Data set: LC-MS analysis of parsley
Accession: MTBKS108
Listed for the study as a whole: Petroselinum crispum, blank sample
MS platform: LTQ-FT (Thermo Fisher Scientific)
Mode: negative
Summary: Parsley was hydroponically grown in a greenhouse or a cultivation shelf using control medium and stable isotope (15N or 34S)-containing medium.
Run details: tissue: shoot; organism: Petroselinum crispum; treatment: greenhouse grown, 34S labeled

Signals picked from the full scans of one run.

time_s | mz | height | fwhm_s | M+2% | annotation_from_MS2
591 | 272.959 | 7.2e5 | 74 | 28 |
591 | 402.917 | 5.0e5 | 74 | 29 |
591 | 288.937 | 4.5e5 | 74 | 11 |
591 | 532.875 | 4.3e5 | 74 | - |
591 | 516.898 | 4.2e5 | 74 | - |
591 | 418.894 | 3.1e5 | 74 | 15 |
591 | 518.896 | 2.3e5 | 74 | - |
591 | 386.939 | 2.3e5 | 74 | - |
591 | 548.853 | 2.0e5 | 74 | - |
591 | 534.874 | 1.7e5 | 74 | - |
591 | 304.914 | 1.6e5 | 74 | - |
591 | 387.941 | 1.0e5 | 74 | - |
591 | 388.937 | 9.1e4 | 74 | - |
591 | 434.872 | 8.0e4 | 74 | - |
591 | 158.979 | 5.2e4 | 74 | - |
591 | 174.956 | 3.6e4 | 74 | - |
591 | 536.870 | 3.3e4 | 74 | - |
591 | 422.886 | 1.3e4 | 74 | - |
591 | 292.930 | 1.1e4 | 74 | - |
720 | 377.085 | 1.9e5 | 52 | - |
754 | 549.167 | 1.9e6 | 81 | - |
754 | 165.041 | 3.7e5 | 68 | - |
754 | 237.062 | 3.3e5 | 99 | - |
754 | 225.062 | 1.7e5 | 51 | - |
754 | 699.217 | 1.0e5 | 50 | - |
754 | 697.203 | 5.4e4 | 81 | - |
771 | 507.157 | 1.3e5 | 81 | - |
788 | 207.051 | 2.0e5 | 81 | - |
801 | 729.229 | 8.3e6 | 61 | - |
801 | 387.114 | 3.9e6 | 61 | - |
801 | 341.109 | 3.1e6 | 49 | - |
801 | 891.284 | 3.6e5 | 49 | - |
801 | 609.190 | 2.6e4 | 93 | - |
820 | 533.171 | 4.8e6 | 62 | - |
820 | 781.198 | 8.9e4 | 91 | - |
832 | 179.056 | 3.4e5 | 75 | - |
832 | 441.071 | 6.5e4 | 187 | - |
832 | 783.188 | 5.3e4 | 79 | - |
848 | 650.187 | 4.9e4 | 79 | - |
848 | 385.098 | 4.8e4 | 75 | - |
880 | 545.135 | 7.5e5 | 53 | - |
880 | 887.251 | 1.0e5 | 53 | - |
880 | 645.186 | 2.2e4 | 86 | - |
898 | 445.120 | 4.5e4 | 54 | - |
898 | 647.107 | 2.5e4 | 70 | - |
898 | 817.243 | 1.9e4 | 88 | - |
916 | 475.130 | 2.4e5 | 103 | 5 |
916 | 515.125 | 3.3e4 | 72 | - |
916 | 647.205 | 2.4e4 | 54 | - |
916 | 439.078 | 2.3e4 | 125 | - |
916 | 565.047 | 1.3e4 | 138 | - |
934 | 875.250 | 3.5e4 | 72 | - |
934 | 705.109 | 2.1e4 | 128 | - |
934 | 631.110 | 1.4e4 | 72 | - |
934 | 801.071 | 1.3e4 | 72 | - |
952 | 191.020 | 1.5e5 | 91 | - |
952 | 421.002 | 1.3e5 | 72 | - |
952 | 763.116 | 9.6e4 | 72 | - |
952 | 695.187 | 3.9e4 | 72 | - |
952 | 613.027 | 2.9e4 | 55 | - |
952 | 628.992 | 2.0e4 | 55 | - |
952 | 436.965 | 2.0e4 | 55 | - |
952 | 839.229 | 1.8e4 | 72 | - |
952 | 435.958 | 1.4e4 | 73 | - |
952 | 671.056 | 1.4e4 | 72 | - |
952 | 535.141 | 1.3e4 | 55 | - |
989 | 362.997 | 2.0e4 | 128 | - |
1026 | 304.992 | 1.4e4 | 93 | - |
1026 | 647.105 | 1.1e4 | 93 | - |
1120 | 517.140 | 3.7e4 | 114 | 6 |
1120 | 175.025 | 2.7e4 | 114 | - | C6H7O6-
1139 | 470.151 | 2.0e4 | 114 | - |
1216 | 643.171 | 3.7e4 | 77 | - |
1235 | 549.166 | 5.2e4 | 77 | - |
1235 | 297.119 | 4.4e4 | 77 | - |
1235 | 503.161 | 4.0e4 | 58 | - | C18H31O16-
1235 | 343.124 | 2.7e4 | 58 | - |
1254 | 308.072 | 3.3e4 | 76 | - |
1254 | 337.078 | 1.5e4 | 96 | - | C12H17O11-
1273 | 191.020 | 1.2e5 | 76 | - |
1273 | 203.020 | 3.4e4 | 57 | - |
1292 | 295.103 | 1.6e5 | 57 | - | C11H19O9-
1330 | 283.103 | 2.1e4 | 76 | - | C10H19O9-
1349 | 470.151 | 1.2e4 | 77 | - |
1388 | 253.093 | 2.5e4 | 77 | - |
1407 | 613.139 | 5.0e4 | 58 | 106 |
1407 | 611.144 | 1.1e4 | 58 | - |
1483 | 265.093 | 1.3e4 | 76 | - |
1521 | 513.146 | 1.7e4 | 94 | - |
1521 | 341.146 | 1.4e4 | 75 | - |
1540 | 685.182 | 2.0e5 | 56 | 8 | C26H37O21-
1540 | 645.188 | 9.2e4 | 94 | - | C24H37O20-
1540 | 359.098 | 5.7e4 | 76 | - |
1559 | 647.203 | 1.9e5 | 75 | - |
1559 | 389.109 | 7.3e4 | 131 | - |
1559 | 297.119 | 2.9e4 | 94 | - |
1559 | 388.097 | 1.7e4 | 94 | - |
1559 | 479.177 | 1.3e4 | 75 | - |
1559 | 639.214 | 1.1e4 | 132 | - |
1578 | 661.183 | 1.6e5 | 75 | - |
1578 | 375.130 | 6.2e4 | 130 | - | C16H23O10-
1578 | 477.125 | 4.1e4 | 75 | - |
1578 | 439.145 | 3.3e4 | 112 | - |
1578 | 339.130 | 2.7e4 | 150 | - | C13H23O10-
1578 | 491.140 | 2.0e4 | 75 | - |
1578 | 265.093 | 1.6e4 | 130 | - |
1578 | 385.134 | 1.5e4 | 189 | - |
1578 | 481.087 | 1.4e4 | 131 | - |
1578 | 483.083 | 1.2e4 | 75 | - |
1578 | 765.238 | 1.1e4 | 94 | - |
1596 | 393.177 | 4.7e4 | 75 | - |
1615 | 457.156 | 2.3e4 | 131 | - |
1615 | 390.112 | 1.4e4 | 112 | - |
1615 | 551.161 | 1.1e4 | 168 | - |
1615 | 369.141 | 1.0e4 | 187 | - |
1634 | 538.108 | 3.3e5 | 56 | - |
1634 | 540.104 | 3.3e5 | 56 | - |
1634 | 295.103 | 2.8e5 | 74 | - | C11H19O9-
1634 | 421.135 | 1.1e5 | 130 | - | C17H25O12-
1634 | 536.112 | 8.8e4 | 56 | - |
1634 | 659.276 | 4.2e4 | 55 | - |
1634 | 397.135 | 4.0e4 | 74 | - |
1634 | 451.145 | 3.2e4 | 74 | - |
1634 | 325.114 | 2.7e4 | 74 | - |
1634 | 405.140 | 2.7e4 | 74 | - |
1634 | 329.088 | 1.8e4 | 149 | - |
1634 | 379.161 | 1.7e4 | 92 | - |
1634 | 589.234 | 1.1e4 | 92 | - |
1634 | 376.134 | 1.0e4 | 149 | - |
1652 | 391.161 | 2.0e4 | 111 | - |
1670 | 409.171 | 2.2e5 | 166 | - | C17H29O11-
1670 | 562.120 | 1.0e4 | 111 | - |
1670 | 508.175 | 1.0e4 | 92 | - |
1689 | 443.123 | 5.1e5 | 74 | - |
1689 | 395.156 | 1.1e5 | 92 | - | C16H27O11-
1689 | 441.161 | 1.0e5 | 92 | - |
1689 | 327.130 | 5.5e4 | 55 | - |
1689 | 279.109 | 2.6e4 | 129 | - |
1689 | 383.156 | 2.1e4 | 111 | - |
1689 | 425.166 | 1.2e4 | 185 | - |
1707 | 311.135 | 5.3e4 | 92 | - |
1707 | 411.188 | 2.7e4 | 129 | - |
1726 | 447.151 | 2.2e5 | 73 | - |
1726 | 421.135 | 9.9e4 | 55 | - | C17H25O12-
1726 | 407.156 | 6.0e4 | 74 | - |
1726 | 327.109 | 3.4e4 | 92 | - |
1726 | 331.067 | 3.1e4 | 110 | - |
1726 | 499.201 | 2.0e4 | 73 | - |
1726 | 479.178 | 1.6e4 | 92 | - |
1726 | 513.182 | 1.5e4 | 55 | - |
1726 | 293.088 | 1.5e4 | 73 | - |
1726 | 435.150 | 1.4e4 | 73 | - |
1726 | 381.141 | 1.1e4 | 165 | - |
1744 | 539.198 | 1.3e5 | 55 | - |
1744 | 323.135 | 6.0e4 | 73 | - |
1744 | 481.192 | 5.3e4 | 73 | - |
1744 | 553.178 | 3.6e4 | 92 | - |
1744 | 507.171 | 3.5e4 | 55 | - |
1744 | 389.109 | 3.1e4 | 92 | - |
1744 | 413.166 | 2.7e4 | 92 | - |
1744 | 611.219 | 2.7e4 | 92 | - |
1744 | 471.172 | 2.6e4 | 129 | - |
1744 | 625.197 | 1.6e4 | 92 | - |
1762 | 425.056 | 1.3e5 | 73 | - |
1762 | 301.093 | 8.2e4 | 55 | - | C13H17O8-
1762 | 423.060 | 8.1e4 | 73 | - |
1762 | 363.166 | 7.5e4 | 73 | - | C16H27O9-
1762 | 463.110 | 6.7e4 | 73 | - |
1762 | 381.177 | 5.1e4 | 128 | - |
1762 | 346.114 | 4.9e4 | 55 | - |
1762 | 397.172 | 4.7e4 | 73 | - |
1762 | 443.177 | 4.4e4 | 55 | - |
1762 | 391.161 | 3.9e4 | 73 | - |
1762 | 515.197 | 1.6e4 | 92 | - |
1762 | 393.177 | 1.5e4 | 92 | - |
1781 | 455.177 | 7.2e4 | 92 | - | C18H31O13-
1781 | 395.156 | 6.1e4 | 73 | - |
1781 | 503.140 | 2.2e4 | 73 | - |
1781 | 453.164 | 1.5e4 | 181 | - |
1781 | 365.183 | 1.4e4 | 110 | - |
1799 | 407.156 | 9.7e4 | 55 | - |
1799 | 405.140 | 6.5e4 | 73 | - |
1799 | 361.150 | 5.7e4 | 55 | - |
1799 | 593.171 | 3.8e4 | 73 | - |
1799 | 401.110 | 1.8e4 | 163 | - |
1817 | 521.188 | 5.5e4 | 144 | - |
1817 | 341.145 | 4.4e4 | 92 | - |
1817 | 427.183 | 2.0e4 | 73 | - |
1836 | 513.183 | 2.4e5 | 53 | - | C20H33O15-
1836 | 351.130 | 1.9e5 | 108 | - | C14H23O10-
1836 | 715.303 | 6.5e4 | 53 | - |
1836 | 387.114 | 2.8e4 | 163 | - |
1836 | 291.109 | 2.6e4 | 108 | - |
1836 | 379.161 | 2.2e4 | 90 | - |
1836 | 345.119 | 1.6e4 | 108 | - |
1836 | 469.159 | 1.3e4 | 55 | - |
1836 | 497.191 | 1.1e4 | 181 | - |
1836 | 426.162 | 9.8e3 | 126 | - |
1854 | 409.172 | 7.4e5 | 71 | - |
1854 | 795.292 | 2.7e5 | 53 | - |
1854 | 363.166 | 1.8e5 | 90 | - | C16H27O9-
1854 | 541.214 | 1.2e5 | 126 | 9 |
1854 | 309.119 | 1.0e5 | 90 | - | C12H21O9-
1854 | 509.187 | 8.2e4 | 53 | - |
1854 | 495.207 | 7.7e4 | 126 | - |
1854 | 511.203 | 4.6e4 | 71 | - |
1854 | 481.194 | 2.3e4 | 90 | - |
1854 | 311.099 | 1.3e4 | 71 | - |
1870 | 431.119 | 1.6e6 | 53 | - | C18H23O12-
1870 | 727.193 | 2.5e5 | 71 | - |
1870 | 315.072 | 2.1e5 | 90 | - |
1870 | 337.151 | 4.5e4 | 90 | - |
1870 | 501.219 | 4.1e4 | 71 | - |
1870 | 593.172 | 3.5e4 | 71 | - |
1889 | 533.151 | 8.2e4 | 54 | - |
1889 | 279.109 | 8.1e4 | 53 | - |
1889 | 525.219 | 7.3e4 | 70 | - |
1889 | 405.177 | 2.9e4 | 70 | - |
1889 | 423.187 | 2.5e4 | 107 | - |
1889 | 827.277 | 1.7e4 | 105 | - |
1907 | 475.145 | 1.2e6 | 89 | - | C20H27O13-
1907 | 457.193 | 1.5e5 | 72 | - |
1907 | 487.146 | 3.4e4 | 105 | - |
1924 | 449.202 | 4.8e4 | 72 | - |
1924 | 595.187 | 2.6e4 | 107 | - |
1924 | 313.092 | 2.2e4 | 52 | - |
1924 | 499.202 | 2.1e4 | 141 | - |
1924 | 481.133 | 1.8e4 | 70 | - |
1943 | 447.114 | 1.4e6 | 53 | - |
1943 | 461.130 | 3.7e5 | 89 | - | C19H25O13-
1943 | 301.057 | 3.6e5 | 52 | - | C12H13O9-
1943 | 395.156 | 5.8e4 | 70 | - |
1959 | 363.166 | 6.6e4 | 71 | - |
1959 | 373.114 | 5.8e4 | 71 | - |
1959 | 477.198 | 4.1e4 | 53 | - |
1959 | 391.124 | 3.5e4 | 160 | - |
1959 | 357.119 | 3.2e4 | 53 | - |
1977 | 365.145 | 4.1e5 | 89 | - |
1977 | 507.207 | 1.2e5 | 124 | - |
1977 | 523.203 | 1.0e5 | 124 | - | C22H35O14-
1977 | 377.182 | 3.8e4 | 72 | - |
1977 | 431.119 | 3.6e4 | 71 | - |
1977 | 627.156 | 3.3e4 | 90 | - |
1977 | 337.151 | 1.3e4 | 189 | - |
1977 | 553.214 | 1.2e4 | 143 | - |
1995 | 391.161 | 8.3e5 | 72 | - |
1995 | 359.098 | 7.2e5 | 88 | - | C15H19O10-
1995 | 405.177 | 1.5e5 | 72 | - |
1995 | 449.167 | 1.2e5 | 72 | - |
1995 | 451.183 | 7.4e4 | 88 | - |
1995 | 343.103 | 7.1e4 | 88 | - |
1995 | 345.156 | 4.6e4 | 72 | - |
1995 | 323.135 | 3.7e4 | 72 | - |
1995 | 335.135 | 2.1e4 | 72 | - |
1995 | 569.209 | 1.9e4 | 71 | - |
1995 | 613.914 | 9.4e3 | 90 | - |
2013 | 501.124 | 2.7e5 | 106 | - | C21H25O14-
2013 | 469.192 | 8.7e4 | 124 | - |
2013 | 405.140 | 3.1e4 | 106 | - |
2013 | 359.135 | 3.0e4 | 106 | - |
2013 | 551.197 | 2.5e4 | 88 | - |
2013 | 325.150 | 1.2e4 | 88 | - |
2030 | 423.151 | 9.1e5 | 53 | - | C17H27O12-
2030 | 525.219 | 2.7e5 | 69 | - |
2030 | 367.161 | 1.3e5 | 69 | - | C15H27O10-
2030 | 465.162 | 8.7e4 | 51 | - |
2030 | 377.145 | 7.8e4 | 87 | - |
2030 | 419.156 | 5.3e4 | 69 | - |
2030 | 549.182 | 2.2e4 | 88 | - |
2030 | 483.173 | 1.6e4 | 122 | - |
2030 | 351.167 | 9.4e3 | 69 | - |
2049 | 431.156 | 1.6e6 | 52 | - | C19H27O11-
2049 | 579.156 | 6.2e4 | 124 | - |
2049 | 647.221 | 2.9e4 | 122 | - |
2049 | 435.151 | 1.5e4 | 51 | - |
2049 | 601.211 | 1.0e4 | 176 | - |
2065 | 375.166 | 2.1e4 | 102 | - |
2065 | 625.272 | 2.0e4 | 124 | - |
2065 | 809.310 | 1.5e4 | 83 | - |
2065 | 511.202 | 1.4e4 | 159 | - |
2065 | 522.190 | 1.3e4 | 102 | - |
2065 | 313.093 | 1.1e4 | 106 | - |
2065 | 349.150 | 1.0e4 | 274 | - |
2065 | 421.172 | 9.7e3 | 173 | - |
2083 | 405.177 | 5.9e5 | 50 | - | C18H29O10-
2083 | 449.167 | 5.7e5 | 84 | - |
2083 | 527.235 | 5.3e5 | 66 | - |
2083 | 899.341 | 2.9e5 | 185 | - |
2083 | 379.161 | 1.8e5 | 84 | - |
2083 | 425.167 | 1.4e5 | 137 | - |
2083 | 395.194 | 3.5e4 | 131 | - |
2083 | 373.115 | 2.8e4 | 52 | - |
2083 | 537.185 | 1.7e4 | 155 | - |
2101 | 539.199 | 2.2e5 | 86 | - |
2101 | 343.103 | 4.2e4 | 97 | - |
2115 | 445.135 | 6.3e6 | 67 | - | C19H25O12-
2115 | 881.330 | 6.6e5 | 97 | - |
2115 | 895.307 | 3.2e5 | 49 | - |
2115 | 367.161 | 2.4e5 | 67 | - |
2115 | 519.137 | 9.0e4 | 97 | - |
2115 | 475.147 | 7.5e4 | 67 | - |
2115 | 435.188 | 6.6e4 | 79 | - |
2115 | 641.172 | 5.7e4 | 97 | - |
2115 | 823.286 | 3.7e4 | 79 | - |
2115 | 869.326 | 1.6e4 | 102 | - |
2115 | 607.185 | 1.6e4 | 150 | - |
2115 | 451.123 | 1.2e4 | 83 | - |
2132 | 285.062 | 5.9e5 | 49 | - | C12H13O8-
2132 | 393.177 | 2.1e5 | 49 | - | C17H29O10-
2132 | 482.198 | 2.6e4 | 79 | - |
2132 | 423.187 | 2.1e4 | 97 | - |
2132 | 581.245 | 1.5e4 | 137 | - |
2132 | 307.140 | 9.9e3 | 65 | - |
2150 | 323.135 | 6.2e5 | 65 | - |
2150 | 389.146 | 1.3e4 | 351 | - |
2162 | 517.155 | 6.4e4 | 82 | - |
2162 | 665.227 | 5.8e4 | 66 | - |
2180 | 563.161 | 2.2e4 | 96 | - |
2198 | 379.161 | 1.7e6 | 48 | - | C16H27O10-
2198 | 425.167 | 1.2e6 | 66 | - |
2198 | 523.204 | 1.9e5 | 84 | - |
2214 | 609.146 | 2.2e6 | 84 | - |
2214 | 505.192 | 4.0e5 | 66 | - |
2214 | 457.135 | 3.9e5 | 66 | - |
2214 | 521.188 | 2.5e5 | 66 | - |
2214 | 487.146 | 1.3e5 | 95 | - |
2214 | 365.182 | 4.5e4 | 95 | - |
2228 | 325.093 | 4.7e6 | 82 | - |
2228 | 483.209 | 6.0e5 | 82 | - | C20H35O13-
2228 | 377.146 | 5.3e4 | 171 | - |
2228 | 311.100 | 5.1e4 | 77 | - |
2228 | 920.812 | 1.8e4 | 141 | - |
2246 | 639.156 | 3.2e6 | 61 | - |
2246 | 787.303 | 1.7e5 | 126 | - |
2246 | 361.151 | 4.2e4 | 112 | - |
2246 | 299.043 | 3.6e4 | 75 | - |
2246 | 301.039 | 2.9e4 | 47 | - |
2246 | 449.202 | 1.5e4 | 204 | - |
2262 | 433.173 | 2.7e4 | 77 | - |
2275 | 507.208 | 1.3e6 | 57 | - | C22H35O13-
2275 | 461.203 | 1.0e6 | 57 | - | C21H33O11-
2275 | 387.166 | 1.7e5 | 78 | - |
2275 | 969.418 | 1.2e5 | 89 | - |
2275 | 437.203 | 6.3e4 | 123 | - |
2292 | 401.145 | 6.4e6 | 46 | - |
2292 | 565.250 | 1.4e6 | 59 | - |
2292 | 519.245 | 6.7e5 | 59 | - |
2292 | 385.114 | 5.2e4 | 143 | - |
2292 | 607.263 | 4.5e4 | 144 | - |
2292 | 293.088 | 2.9e4 | 156 | - |
2292 | 555.225 | 2.8e4 | 108 | - |
2292 | 736.669 | 2.3e4 | 130 | - |
2292 | 334.854 | 2.2e4 | 96 | - |
2292 | 502.279 | 1.7e4 | 96 | - |
2292 | 161.046 | 1.2e4 | 159 | - |
2303 | 695.147 | 1.8e6 | 62 | - | C30H31O19-
2303 | 509.223 | 5.2e5 | 113 | - |
2303 | 651.156 | 3.8e5 | 130 | - |
2303 | 757.256 | 3.5e5 | 59 | - |
2303 | 463.219 | 2.5e5 | 79 | - |
2303 | 581.582 | 5.2e4 | 239 | - |
2303 | 526.200 | 4.1e4 | 185 | - |
2303 | 613.896 | 3.3e4 | 130 | - |
2321 | 325.093 | 1.6e6 | 51 | - |
2321 | 765.319 | 5.3e5 | 62 | - |
2321 | 563.235 | 4.7e5 | 45 | - |
2321 | 485.224 | 4.3e5 | 68 | - |
2321 | 439.219 | 3.8e5 | 79 | - |
2321 | 517.157 | 1.0e5 | 126 | - |
2321 | 437.167 | 7.2e4 | 96 | - |
2321 | 833.307 | 6.5e4 | 62 | - |
2321 | 391.198 | 4.9e4 | 79 | - |
2321 | 435.190 | 4.7e4 | 79 | - |
2338 | 681.167 | 1.1e6 | 50 | - | C30H33O18-
2338 | 583.203 | 6.9e5 | 68 | - |
2338 | 375.165 | 8.2e4 | 96 | - |
2338 | 389.182 | 7.6e4 | 79 | - |
2338 | 431.120 | 3.7e4 | 131 | - |
2338 | 495.208 | 3.1e4 | 148 | - |
2354 | 363.166 | 2.4e5 | 86 | - |
2354 | 449.109 | 1.3e5 | 86 | - |
2371 | 377.182 | 4.8e5 | 102 | - |
2371 | 771.199 | 3.1e4 | 102 | - |
2389 | 431.192 | 1.4e6 | 70 | - |
2389 | 507.208 | 1.0e6 | 70 | - | C22H35O13-
2389 | 381.177 | 5.5e5 | 86 | - |
2389 | 385.187 | 2.3e5 | 89 | - |
2389 | 1015.429 | 6.2e4 | 71 | - |
2389 | 895.413 | 5.1e4 | 123 | - |
2405 | 523.204 | 2.5e5 | 70 | - |
2405 | 477.198 | 1.6e5 | 89 | - |
2405 | 459.188 | 1.2e5 | 107 | - |
2405 | 551.176 | 5.2e4 | 141 | - |
2405 | 449.167 | 4.1e4 | 107 | - |
2405 | 393.178 | 2.8e4 | 54 | - |
2424 | 503.177 | 4.3e5 | 125 | - |
2424 | 505.193 | 3.0e5 | 125 | - |
2424 | 967.404 | 6.2e4 | 178 | - |
2424 | 649.234 | 5.8e4 | 124 | - |
2424 | 403.162 | 3.4e4 | 107 | - |
